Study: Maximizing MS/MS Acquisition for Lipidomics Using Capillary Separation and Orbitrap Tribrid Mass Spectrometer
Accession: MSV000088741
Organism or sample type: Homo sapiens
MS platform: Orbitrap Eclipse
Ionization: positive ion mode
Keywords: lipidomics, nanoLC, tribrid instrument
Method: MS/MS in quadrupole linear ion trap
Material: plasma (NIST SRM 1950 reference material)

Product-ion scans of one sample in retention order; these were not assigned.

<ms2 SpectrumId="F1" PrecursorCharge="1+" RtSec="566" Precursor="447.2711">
<mz_array>57.017 71.077 72.951 80.970 85.058 91.001 99.025 100.064 117.013 119.102 123.131 124.158 133.121 143.114 149.013 151.041 167.000 184.052 202.200 202.988 214.946 223.044 224.953 226.981 229.070 246.149 247.074 265.138 285.187 327.077 343.026 346.298 347.285 358.993 359.982 360.945</mz_array>
<intensity_array>12 20 17 8 15 19 22 9 5 91 19 8 15 7 100 30 19 10 16 14 6 8 10 6 5 8 5 7 5 8 17 9 5 22 7 69</intensity_array>
</ms2>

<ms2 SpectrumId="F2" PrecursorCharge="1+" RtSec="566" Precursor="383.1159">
<mz_array>80.906 83.004 98.983 102.066 123.141 126.073 135.017 135.917 143.129 145.037 152.993 155.987 179.023 180.951 184.064 189.004 202.028 203.003 209.050 216.059 223.068 231.124 242.053 245.289 259.802 260.110 267.017 268.990 286.976 295.168 306.896 322.996 324.692 327.143 347.031 365.191</mz_array>
<intensity_array>5 3 2 3 4 3 4 1 2 2 1 1 1 1 3 2 3 100 2 6 3 2 17 2 3 2 1 2 3 1 1 2 1 1 2 2</intensity_array>
</ms2>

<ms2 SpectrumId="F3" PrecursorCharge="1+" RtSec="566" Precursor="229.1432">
<mz_array>42.904 54.947 55.921 56.915 66.944 69.010 70.056 73.016 80.974 83.080 85.107 88.038 88.965 91.016 95.031 98.981 100.108 101.000 104.968 108.128 109.107 111.097 114.038 115.103 117.156 123.116 134.963 142.038 147.121 151.005 159.175 168.871 172.989 187.132 201.096 211.065</mz_array>
<intensity_array>2 18 2 6 5 16 3 4 6 11 6 9 2 2 9 2 100 3 3 3 7 4 10 7 2 5 2 4 3 8 2 3 4 4 3 4</intensity_array>
</ms2>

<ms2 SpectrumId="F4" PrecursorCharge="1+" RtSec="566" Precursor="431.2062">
<mz_array>68.969 73.050 74.947 81.006 91.029 98.953 102.072 107.103 115.057 117.067 119.114 123.123 124.122 133.140 135.092 142.979 151.094 159.092 160.007 176.166 176.920 184.152 196.961 209.010 210.971 215.768 216.118 217.096 225.253 227.045 242.100 285.100 299.189 360.013 361.033 373.115</mz_array>
<intensity_array>3 4 4 5 10 36 5 7 4 13 72 21 14 8 36 3 3 14 4 5 4 3 3 14 4 5 100 83 2 4 3 3 3 3 13 3</intensity_array>
</ms2>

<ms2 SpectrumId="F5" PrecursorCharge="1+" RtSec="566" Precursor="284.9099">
<mz_array>54.990 56.904 57.938 62.932 67.006 80.977 83.094 87.978 90.989 95.046 99.038 102.099 105.043 108.945 121.028 123.141 142.005 143.082 144.104 144.945 148.988 160.022 161.015 164.921 173.077 184.159 188.995 202.027 202.967 217.200 222.886 225.153 227.004 238.979 269.026 270.947</mz_array>
<intensity_array>16 9 7 15 8 100 9 18 26 8 46 13 7 8 8 24 21 39 18 32 8 13 7 6 7 17 6 66 9 7 8 7 10 6 31 8</intensity_array>
</ms2>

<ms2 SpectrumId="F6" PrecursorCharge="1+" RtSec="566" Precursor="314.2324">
<mz_array>54.939 56.920 58.037 59.964 69.059 71.091 73.009 79.017 81.110 83.105 84.076 84.949 86.044 91.078 92.042 97.041 99.045 100.126 102.042 111.150 121.114 123.093 126.109 145.067 148.990 149.951 153.061 158.980 182.113 201.981 214.150 216.155 225.116 226.106 241.992 255.161</mz_array>
<intensity_array>65 7 4 3 2 2 2 4 37 5 4 22 3 100 49 2 10 6 2 2 2 10 4 2 37 30 4 3 3 4 3 11 70 5 2 3</intensity_array>
</ms2>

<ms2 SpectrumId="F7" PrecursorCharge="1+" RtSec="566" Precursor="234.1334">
<mz_array>54.921 57.017 59.089 80.986 83.029 84.093 85.077 85.961 89.041 93.098 101.059 102.011 110.981 118.915 129.016 133.128 136.938 145.128 146.093 147.083 151.973 154.973 159.842 173.070 174.165 175.041 176.022 177.933 185.916 195.936 199.035 206.246 214.022 216.049 217.013 234.130</mz_array>
<intensity_array>12 9 5 10 9 10 5 4 12 6 15 6 44 12 8 7 7 8 8 9 5 44 5 64 5 8 9 9 5 4 8 9 5 10 76 100</intensity_array>
</ms2>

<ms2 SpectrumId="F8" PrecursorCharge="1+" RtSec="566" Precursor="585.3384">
<mz_array>80.961 84.038 95.044 102.115 123.138 128.066 140.182 166.103 176.158 184.132 201.965 216.052 217.104 242.155 284.121 285.169 299.306 302.111 313.199 324.210 328.298 331.131 341.174 371.197 377.753 385.149 402.182 414.495 467.087 467.551 478.352 485.384 486.281 499.272 527.064 567.241</mz_array>
<intensity_array>4 13 4 60 62 5 4 5 10 55 37 100 6 5 59 7 4 11 4 22 4 6 5 67 4 26 7 4 6 6 5 33 5 3 6 9</intensity_array>
</ms2>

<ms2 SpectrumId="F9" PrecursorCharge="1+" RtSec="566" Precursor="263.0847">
<mz_array>57.023 68.990 71.098 80.949 82.900 95.031 99.020 105.032 109.052 113.079 121.082 122.143 123.143 123.981 131.063 133.058 135.084 137.112 147.154 159.066 161.082 163.062 164.174 164.895 174.979 177.037 183.089 188.982 202.974 205.076 207.174 217.246 221.044 227.139 234.916 244.924</mz_array>
<intensity_array>6 4 4 47 64 6 6 9 11 8 3 4 12 3 4 11 13 3 6 5 4 19 21 13 4 4 3 5 21 11 4 5 100 3 4 10</intensity_array>
</ms2>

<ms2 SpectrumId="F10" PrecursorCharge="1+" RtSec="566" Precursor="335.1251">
<mz_array>56.950 68.976 79.010 80.994 82.958 86.978 96.974 98.950 101.116 102.068 109.089 111.105 120.996 122.048 123.130 124.025 125.132 130.988 139.177 143.140 144.912 148.877 150.138 151.140 162.060 163.847 169.150 187.062 199.936 202.121 219.780 241.046 241.875 242.212 258.169 293.713</mz_array>
<intensity_array>26 17 16 48 18 15 38 21 45 34 17 15 100 49 72 19 18 17 17 21 16 17 13 15 27 14 15 20 20 64 14 23 40 22 16 14</intensity_array>
</ms2>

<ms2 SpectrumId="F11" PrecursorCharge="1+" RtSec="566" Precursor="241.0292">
<mz_array>54.928 56.979 60.933 69.028 70.969 80.973 83.081 85.108 88.027 90.988 97.033 100.093 104.999 107.053 109.023 111.015 113.986 121.041 123.105 140.985 142.021 149.102 152.912 157.075 159.003 163.101 167.042 181.051 182.983 185.070 195.000 198.951 205.237 213.060 222.966 241.029</mz_array>
<intensity_array>17 19 7 18 8 12 21 12 9 9 14 25 18 5 11 8 8 12 16 7 18 6 6 6 5 6 7 5 6 11 5 14 7 7 15 100</intensity_array>
</ms2>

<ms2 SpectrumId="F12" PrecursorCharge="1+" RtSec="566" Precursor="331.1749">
<mz_array>54.920 80.924 82.948 84.058 85.059 86.035 87.072 91.078 95.003 99.026 102.079 107.001 108.060 108.983 117.093 121.107 123.050 134.976 145.044 147.000 149.008 164.947 176.882 184.236 187.100 201.108 202.236 203.051 215.127 229.031 242.002 243.047 270.780 271.148 273.060 313.089</mz_array>
<intensity_array>9 22 14 7 6 6 6 12 7 100 6 6 15 7 8 6 16 10 11 7 6 7 6 9 5 8 9 24 11 10 5 7 8 16 7 19</intensity_array>
</ms2>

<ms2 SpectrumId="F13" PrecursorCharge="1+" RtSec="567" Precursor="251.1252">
<mz_array>54.984 56.928 58.943 81.017 82.970 84.100 85.051 89.048 94.969 99.026 102.045 105.014 109.042 111.112 117.033 119.077 120.022 121.107 123.061 131.013 132.965 135.027 149.032 153.065 163.007 171.043 172.936 175.131 191.114 193.176 195.050 205.063 209.110 215.132 223.069 233.065</mz_array>
<intensity_array>2 11 100 8 3 3 3 2 10 27 3 4 4 3 3 4 5 5 5 2 4 7 29 5 5 2 4 2 13 3 3 6 2 4 2 12</intensity_array>
</ms2>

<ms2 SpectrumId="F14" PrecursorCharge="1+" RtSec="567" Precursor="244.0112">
<mz_array>54.972 56.954 61.914 69.014 73.036 80.962 82.993 84.033 85.043 85.987 97.050 98.996 100.065 100.981 102.062 106.104 111.001 112.063 115.122 119.080 123.108 131.915 141.890 145.071 146.192 147.079 161.927 164.005 188.877 189.207 193.058 202.090 203.968 218.021 221.965 228.038</mz_array>
<intensity_array>17 10 11 41 22 13 18 61 34 8 13 48 9 39 80 22 9 8 100 10 17 11 9 28 23 11 31 59 32 13 10 14 32 18 15 9</intensity_array>
</ms2>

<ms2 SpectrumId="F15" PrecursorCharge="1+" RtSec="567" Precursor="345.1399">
<mz_array>56.919 57.921 61.924 80.977 84.090 84.993 95.089 98.973 101.098 102.121 121.117 123.107 124.041 128.144 143.043 145.079 163.951 164.903 165.927 183.864 184.188 188.115 189.123 201.215 202.111 204.034 205.046 206.045 222.015 223.046 230.125 246.145 288.163 290.152 328.200 329.093</mz_array>
<intensity_array>1 2 5 8 5 2 2 4 3 100 1 27 1 6 1 19 1 2 1 3 3 4 6 1 10 2 3 20 4 4 1 78 2 2 2 2</intensity_array>
</ms2>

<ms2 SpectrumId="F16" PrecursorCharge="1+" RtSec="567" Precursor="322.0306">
<mz_array>57.036 57.964 61.917 68.959 80.947 83.075 84.013 84.937 87.960 95.083 99.067 102.030 108.987 115.118 123.081 124.119 140.100 141.871 143.066 145.063 155.089 159.004 164.005 177.041 190.001 193.113 202.045 203.054 216.215 246.050 250.174 258.174 259.212 260.101 301.989 304.158</mz_array>
<intensity_array>22 21 18 19 72 32 26 18 15 27 19 85 18 14 100 23 17 17 29 38 20 27 72 17 15 40 60 28 33 24 16 16 15 24 19 34</intensity_array>
</ms2>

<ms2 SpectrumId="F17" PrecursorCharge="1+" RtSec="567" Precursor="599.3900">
<mz_array>84.067 86.044 102.094 110.105 119.106 128.084 144.939 158.919 161.939 166.053 183.778 184.104 202.075 216.188 241.964 245.169 246.094 285.048 298.217 302.202 324.255 326.153 345.149 357.696 385.267 416.285 448.225 454.685 459.320 465.125 467.226 477.300 498.238 499.295 499.809 526.467</mz_array>
<intensity_array>11 4 36 4 2 3 2 4 2 10 4 83 16 72 5 2 4 11 100 14 4 3 3 2 47 10 4 2 9 2 10 3 2 25 2 2</intensity_array>
</ms2>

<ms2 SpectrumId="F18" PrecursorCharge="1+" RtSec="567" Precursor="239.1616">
<mz_array>56.937 58.987 69.044 73.024 81.010 83.116 85.082 89.009 91.036 94.978 97.037 98.963 104.977 107.088 108.941 111.133 113.075 121.108 123.020 127.088 133.163 137.067 139.105 140.933 148.954 150.904 155.109 161.075 162.976 164.926 166.970 179.153 183.061 193.107 197.074 221.032</mz_array>
<intensity_array>27 12 14 41 26 16 12 51 85 22 15 11 44 11 13 14 13 14 33 9 22 13 10 9 9 13 10 10 13 19 10 25 11 17 16 100</intensity_array>
</ms2>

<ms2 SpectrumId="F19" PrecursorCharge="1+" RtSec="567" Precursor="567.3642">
<mz_array>84.049 102.127 123.113 137.136 152.123 166.175 175.130 202.138 216.089 245.023 254.983 267.042 284.169 285.080 312.299 321.399 324.200 327.012 367.193 369.308 385.302 387.168 391.334 435.195 445.494 462.948 467.278 472.900 485.198 485.687 487.340 509.036 511.405 520.033 527.377 567.369</mz_array>
<intensity_array>3 1 7 1 1 5 1 6 2 2 1 1 13 3 1 1 1 1 1 1 1 1 1 2 1 1 2 1 28 1 1 1 1 1 1 100</intensity_array>
</ms2>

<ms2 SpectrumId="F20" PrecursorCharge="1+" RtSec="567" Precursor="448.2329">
<mz_array>57.073 68.942 70.980 73.030 83.034 91.045 99.036 107.064 110.967 119.071 120.106 123.129 129.077 132.996 135.038 142.068 147.066 148.977 149.977 150.990 167.038 193.165 201.998 209.019 216.214 223.005 267.044 279.050 285.178 296.985 320.953 360.032 361.770 362.148 413.181 431.217</mz_array>
<intensity_array>5 8 4 4 5 5 11 9 7 100 19 13 8 13 58 4 6 37 11 22 8 4 5 8 4 7 5 6 5 4 7 6 7 8 5 6</intensity_array>
</ms2>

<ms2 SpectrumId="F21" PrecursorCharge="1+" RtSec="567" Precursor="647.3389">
<mz_array>88.989 120.966 123.159 124.896 132.922 158.881 202.058 216.121 228.086 237.053 242.189 249.014 251.138 272.270 284.794 298.204 349.096 354.764 374.809 386.228 386.745 388.291 392.962 393.289 409.096 433.209 469.303 485.123 497.783 515.245 517.460 573.287 600.447 602.226 611.255 629.231</mz_array>
<intensity_array>4 4 47 6 6 8 17 97 7 7 8 4 3 4 3 10 5 3 4 9 3 4 5 10 3 100 3 3 5 4 4 4 4 4 8 11</intensity_array>
</ms2>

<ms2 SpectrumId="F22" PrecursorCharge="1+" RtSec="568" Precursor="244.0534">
<mz_array>54.938 56.936 69.046 72.998 77.986 81.070 83.110 84.992 86.984 95.074 100.117 101.114 102.014 103.018 104.003 107.029 111.060 112.101 121.103 123.053 130.051 143.104 144.015 157.997 159.901 163.140 163.946 170.007 180.124 181.144 188.016 198.233 202.063 208.132 216.097 226.206</mz_array>
<intensity_array>77 14 18 17 6 21 100 30 27 12 8 7 18 14 19 10 8 11 13 18 7 8 80 6 22 15 16 17 25 7 6 7 8 7 12 54</intensity_array>
</ms2>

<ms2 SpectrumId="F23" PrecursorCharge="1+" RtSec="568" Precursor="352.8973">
<mz_array>80.930 90.976 95.049 96.969 99.016 100.122 102.131 111.149 123.124 134.954 143.095 145.040 148.924 158.841 164.989 176.990 184.134 190.903 202.103 204.962 210.137 216.973 217.958 223.095 226.833 233.029 243.241 244.870 250.729 264.992 272.941 279.068 285.758 295.220 310.909 335.130</mz_array>
<intensity_array>100 36 6 11 18 12 7 6 22 9 19 11 8 26 7 8 8 6 18 11 8 8 7 7 6 10 13 7 6 8 6 6 6 9 6 11</intensity_array>
</ms2>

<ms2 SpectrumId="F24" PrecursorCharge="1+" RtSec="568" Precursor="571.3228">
<mz_array>81.024 94.995 102.093 123.064 140.017 202.159 215.824 216.150 217.105 243.007 284.144 285.124 291.284 298.053 314.108 324.175 325.786 331.243 357.294 360.121 360.932 369.318 371.102 375.736 392.003 397.452 437.252 440.947 453.375 457.215 498.870 505.419 510.984 512.895 553.281 571.327</mz_array>
<intensity_array>6 4 4 34 3 28 5 12 4 3 9 6 4 10 4 9 4 5 15 5 3 4 82 3 5 4 5 5 5 7 7 7 9 6 5 100</intensity_array>
</ms2>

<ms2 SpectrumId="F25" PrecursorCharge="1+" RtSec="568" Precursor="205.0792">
<mz_array>80.947 83.064 86.019 88.006 97.000 100.053 107.045 119.039 146.009 147.003 147.886 150.043 160.076 162.952 164.006 165.052 165.854 168.028 174.040 188.095 189.089</mz_array>
<intensity_array>1 1 3 2 1 9 1 2 3 4 4 3 2 2 41 100 3 4 2 2 3</intensity_array>
</ms2>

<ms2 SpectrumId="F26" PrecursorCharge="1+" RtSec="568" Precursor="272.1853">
<mz_array>54.943 57.083 58.046 81.086 82.004 83.106 84.054 85.011 97.042 98.987 100.038 102.078 105.119 109.134 111.097 115.132 121.144 123.091 132.132 135.159 137.106 140.100 145.132 154.130 160.051 162.003 163.887 166.957 173.006 191.128 196.205 202.023 212.063 214.002 215.934 254.007</mz_array>
<intensity_array>3 11 100 14 2 4 12 7 5 4 3 3 5 5 5 9 4 52 3 3 3 13 7 3 3 3 3 3 3 4 3 6 4 6 3 6</intensity_array>
</ms2>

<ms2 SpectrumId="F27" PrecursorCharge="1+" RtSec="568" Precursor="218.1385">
<mz_array>55.995 72.993 76.954 81.060 83.083 83.942 84.994 98.980 100.030 100.982 102.076 105.047 111.115 112.046 118.046 119.146 123.107 127.115 128.048 129.001 130.063 131.135 137.062 141.998 143.995 148.023 154.992 156.014 158.032 159.963 172.912 174.008 175.924 182.054 200.066 201.047</mz_array>
<intensity_array>5 5 6 4 11 11 14 4 100 22 5 4 22 36 7 4 5 5 6 5 13 4 4 8 5 6 16 43 8 6 6 23 5 5 6 4</intensity_array>
</ms2>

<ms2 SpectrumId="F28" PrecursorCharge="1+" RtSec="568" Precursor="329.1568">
<mz_array>56.960 69.061 80.956 85.000 95.041 98.960 101.009 123.081 135.067 137.016 143.057 149.061 162.841 174.951 176.925 181.006 185.106 186.907 189.141 201.924 203.168 216.046 221.131 222.094 224.935 226.209 229.240 238.979 240.088 248.982 251.087 255.152 268.791 270.980 301.069 311.229</mz_array>
<intensity_array>3 4 12 5 5 100 4 14 10 4 9 4 5 11 8 4 3 4 4 7 25 6 6 9 5 4 4 7 19 3 3 10 3 4 4 4</intensity_array>
</ms2>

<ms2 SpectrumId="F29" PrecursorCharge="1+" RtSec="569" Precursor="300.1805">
<mz_array>56.973 57.998 62.059 67.015 68.990 81.089 83.078 84.071 84.998 86.087 95.089 99.088 102.099 109.103 112.104 115.101 123.124 133.044 140.078 143.013 145.014 151.137 156.103 158.968 162.088 165.019 168.214 176.104 184.112 193.099 202.128 216.079 227.101 245.206 250.172 282.151</mz_array>
<intensity_array>5 4 3 2 2 9 1 3 4 100 4 2 12 2 7 6 40 2 1 10 2 2 1 6 1 1 6 6 3 6 12 11 2 2 4 6</intensity_array>
</ms2>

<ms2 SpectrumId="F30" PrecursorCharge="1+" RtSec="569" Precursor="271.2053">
<mz_array>56.984 57.963 69.014 71.041 80.980 82.974 88.004 95.096 97.056 98.996 102.120 104.850 107.091 109.129 117.016 121.008 123.122 130.155 131.035 133.055 135.072 138.994 142.069 144.982 147.125 159.026 171.067 173.142 175.072 183.030 196.911 197.225 202.130 211.093 213.105 253.207</mz_array>
<intensity_array>42 21 24 21 51 23 26 38 33 23 40 100 21 31 37 23 64 21 21 20 80 20 49 60 22 28 46 21 22 23 27 22 49 38 48 52</intensity_array>
</ms2>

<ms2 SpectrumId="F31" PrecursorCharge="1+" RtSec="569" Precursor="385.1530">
<mz_array>73.081 74.017 80.979 91.114 96.990 99.094 101.974 123.007 134.921 143.022 148.909 166.961 169.090 193.071 194.991 203.146 221.078 223.052 224.861 225.193 226.036 227.040 228.915 239.019 239.923 240.980 249.033 255.153 265.014 271.210 297.167 300.731 301.068 327.018 329.233 369.106</mz_array>
<intensity_array>21 14 26 26 11 13 21 55 12 49 34 28 16 21 11 17 27 27 31 37 27 100 18 31 12 50 12 37 15 17 22 12 15 12 16 23</intensity_array>
</ms2>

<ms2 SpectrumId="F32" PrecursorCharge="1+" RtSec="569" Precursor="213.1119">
<mz_array>54.965 57.015 66.930 69.013 71.058 81.061 83.059 84.983 88.101 90.981 92.882 97.070 99.059 104.019 104.914 107.087 109.113 111.140 121.096 125.073 129.073 131.058 133.016 135.079 139.024 141.028 142.993 147.050 149.047 151.044 152.874 156.019 157.037 167.013 171.062 185.100</mz_array>
<intensity_array>11 16 5 19 5 7 12 5 3 4 5 7 8 12 3 7 8 6 14 5 5 100 9 5 7 4 7 32 21 12 4 3 10 5 6 3</intensity_array>
</ms2>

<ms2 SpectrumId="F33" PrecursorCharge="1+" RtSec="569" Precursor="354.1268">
<mz_array>56.967 58.938 70.983 73.067 82.994 84.045 87.023 88.044 98.982 100.996 103.109 109.094 123.026 124.061 141.976 143.004 145.075 158.822 160.002 170.191 175.981 185.066 193.007 202.114 210.019 221.003 222.058 227.090 234.264 252.953 274.042 279.222 294.024 311.913 322.074 336.246</mz_array>
<intensity_array>7 27 11 8 19 22 31 20 13 12 8 9 31 9 32 8 17 9 11 9 7 10 11 14 20 18 17 10 9 100 8 10 15 8 8 11</intensity_array>
</ms2>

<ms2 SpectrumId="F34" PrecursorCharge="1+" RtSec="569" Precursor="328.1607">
<mz_array>56.970 57.972 68.945 73.036 84.065 85.009 90.972 94.997 99.016 101.051 102.059 123.149 140.134 142.982 145.008 158.883 159.193 162.030 162.997 171.117 184.225 187.096 188.049 202.189 202.951 215.182 216.183 221.091 225.068 227.146 228.157 239.067 243.129 246.180 250.125 324.211</mz_array>
<intensity_array>15 11 6 9 26 18 8 9 26 8 43 93 9 61 36 6 9 8 6 9 25 8 10 79 7 14 29 81 32 19 42 100 8 17 10 7</intensity_array>
</ms2>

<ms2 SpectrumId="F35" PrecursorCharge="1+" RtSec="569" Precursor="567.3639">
<mz_array>80.988 85.048 86.918 98.988 100.938 102.128 123.063 124.066 133.024 149.113 167.193 177.230 184.099 202.104 216.051 216.791 219.071 227.099 235.090 283.995 285.167 298.155 336.359 361.196 384.137 384.724 419.731 453.319 467.329 468.329 485.355 486.262 501.675 528.725 550.235 550.648</mz_array>
<intensity_array>8 8 8 14 12 11 30 8 7 7 9 11 11 35 10 7 8 9 7 14 26 6 8 8 6 20 6 8 14 7 46 100 6 7 13 9</intensity_array>
</ms2>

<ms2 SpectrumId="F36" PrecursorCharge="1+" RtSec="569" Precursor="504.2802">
<mz_array>57.940 81.039 83.971 100.077 102.061 111.090 114.145 123.114 124.083 133.132 141.986 158.993 167.136 184.005 189.057 202.141 216.123 245.975 246.307 249.913 285.166 290.110 298.185 299.029 300.011 312.773 325.823 334.707 335.187 341.297 353.772 360.038 375.764 404.193 468.262 486.102</mz_array>
<intensity_array>25 28 25 27 82 16 17 100 18 18 26 16 16 21 36 47 85 30 23 17 16 84 16 25 29 28 18 99 19 18 30 17 28 30 57 18</intensity_array>
</ms2>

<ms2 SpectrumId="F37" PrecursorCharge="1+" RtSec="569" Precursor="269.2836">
<mz_array>55.004 57.010 68.996 71.075 80.996 95.096 96.955 99.006 107.136 109.013 111.071 119.100 121.087 123.089 125.098 131.097 133.127 135.035 136.917 149.051 150.996 162.988 170.998 173.106 179.081 188.895 190.949 194.955 209.165 211.129 213.254 233.108 234.021 240.985 250.980 269.284</mz_array>
<intensity_array>37 26 14 7 11 4 5 100 2 3 4 3 4 10 7 3 4 4 2 3 2 2 5 3 4 7 3 3 5 3 2 3 4 3 3 13</intensity_array>
</ms2>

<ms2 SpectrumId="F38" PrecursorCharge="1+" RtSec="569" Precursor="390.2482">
<mz_array>57.040 80.945 83.021 84.048 99.043 102.056 123.086 124.086 143.067 145.074 158.962 166.163 184.113 189.005 193.137 202.114 203.034 216.056 217.148 218.043 234.127 245.266 246.176 250.051 251.103 284.137 285.002 286.135 290.180 302.098 306.139 335.201 335.705 346.079 355.142 373.103</mz_array>
<intensity_array>15 28 10 23 13 87 100 17 41 20 9 9 33 9 24 90 29 35 17 9 11 10 12 11 11 19 66 17 24 18 9 10 11 10 13 16</intensity_array>
</ms2>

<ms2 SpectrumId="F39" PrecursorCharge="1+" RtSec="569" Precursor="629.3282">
<mz_array>80.942 83.964 109.027 123.082 128.019 166.153 167.996 184.168 202.127 215.837 216.140 225.812 238.966 241.152 242.097 246.032 259.969 272.271 286.284 302.044 322.970 324.308 328.227 339.166 371.242 374.013 385.254 399.198 415.273 429.119 446.322 449.102 449.428 467.304 529.209 529.716</mz_array>
<intensity_array>18 26 10 72 21 10 9 81 45 8 23 8 7 18 9 88 56 9 9 7 9 14 88 9 96 8 100 9 33 13 28 7 8 8 58 17</intensity_array>
</ms2>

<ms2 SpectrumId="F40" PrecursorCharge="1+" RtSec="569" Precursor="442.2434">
<mz_array>57.962 58.930 81.008 83.971 99.070 102.052 103.035 115.032 117.043 123.158 124.142 140.180 143.139 145.035 159.023 176.132 184.149 202.068 203.022 216.156 217.016 228.111 234.260 246.083 260.040 272.139 284.013 285.205 327.281 327.916 334.766 335.268 342.143 370.819 384.754 392.230</mz_array>
<intensity_array>6 9 20 12 13 40 6 6 5 70 11 7 16 8 14 6 45 41 7 100 16 26 14 6 8 7 8 38 7 5 15 41 6 6 5 9</intensity_array>
</ms2>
